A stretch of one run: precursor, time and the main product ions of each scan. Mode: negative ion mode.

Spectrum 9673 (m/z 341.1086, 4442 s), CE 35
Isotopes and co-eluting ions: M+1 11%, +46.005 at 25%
325.351 98
324.280 76
323.193 335
313.246 64
297.336 86
281.153 47
279.328 56
178.964 999
160.962 139
142.987 160
131.040 39
118.936 199
112.992 172
100.950 41

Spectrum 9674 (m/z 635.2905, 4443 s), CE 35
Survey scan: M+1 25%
603.209 52
593.106 243
575.117 180
571.136 73
503.466 46
501.097 44
491.054 79
473.405 58
341.008 94
299.169 999
293.103 830
284.037 219
236.164 354
221.195 244

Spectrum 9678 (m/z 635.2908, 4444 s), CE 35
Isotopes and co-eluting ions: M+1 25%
617.153 47
603.122 77
593.222 273
591.333 35
575.216 306
571.308 40
491.355 61
341.182 149
299.049 896
293.120 999
284.132 181
236.131 437
221.178 342
218.250 40

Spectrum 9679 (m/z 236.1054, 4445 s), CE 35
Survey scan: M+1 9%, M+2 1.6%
219.097 611
218.163 173
193.171 999
192.113 184

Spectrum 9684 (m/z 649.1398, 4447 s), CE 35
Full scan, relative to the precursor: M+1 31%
605.184 999

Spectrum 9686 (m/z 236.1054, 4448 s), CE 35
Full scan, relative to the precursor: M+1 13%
219.150 547
218.075 226
193.080 999
192.093 299

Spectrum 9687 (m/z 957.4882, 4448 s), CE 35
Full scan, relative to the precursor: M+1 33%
939.470 999
913.362 263
895.226 145
869.402 986
851.477 650
837.533 48
825.552 162
677.440 59
589.365 104
571.284 88
545.235 416
527.459 53
353.162 154
327.186 311

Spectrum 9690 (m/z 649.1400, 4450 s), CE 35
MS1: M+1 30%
606.107 27
605.221 999

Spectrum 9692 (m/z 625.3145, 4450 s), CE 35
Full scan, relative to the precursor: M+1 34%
606.940 76
605.676 30
603.980 33
581.262 144
579.116 38
553.238 72
552.197 36
549.254 71
331.168 38
293.075 875
275.192 80
236.152 999
221.148 650
220.236 139

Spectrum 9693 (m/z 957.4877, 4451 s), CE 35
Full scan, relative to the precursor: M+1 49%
939.435 861
913.341 333
895.425 156
888.564 50
870.617 58
869.505 999
851.417 664
837.058 119
825.402 59
677.409 127
571.321 60
545.251 130
327.238 138
309.260 122

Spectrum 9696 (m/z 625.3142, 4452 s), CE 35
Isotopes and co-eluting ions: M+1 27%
607.322 183
606.638 29
579.232 42
565.089 23
331.132 42
293.156 733
292.329 31
275.202 94
274.256 43
236.174 999
221.200 482
220.150 109

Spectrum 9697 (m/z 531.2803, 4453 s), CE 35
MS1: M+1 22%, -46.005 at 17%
513.511 62
495.454 26
487.387 48
485.015 999
471.210 53
467.107 31
381.145 66
331.148 57
280.886 48
269.039 39
253.063 114
249.307 582
241.014 31
219.071 41

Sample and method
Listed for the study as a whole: Petroselinum crispum, blank sample
MS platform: LTQ-FT (Thermo Fisher Scientific)
Sample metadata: tissue: shoot; cultivar: Paramount; organism: Petroselinum crispum
Dataset: LC-MS analysis of parsley
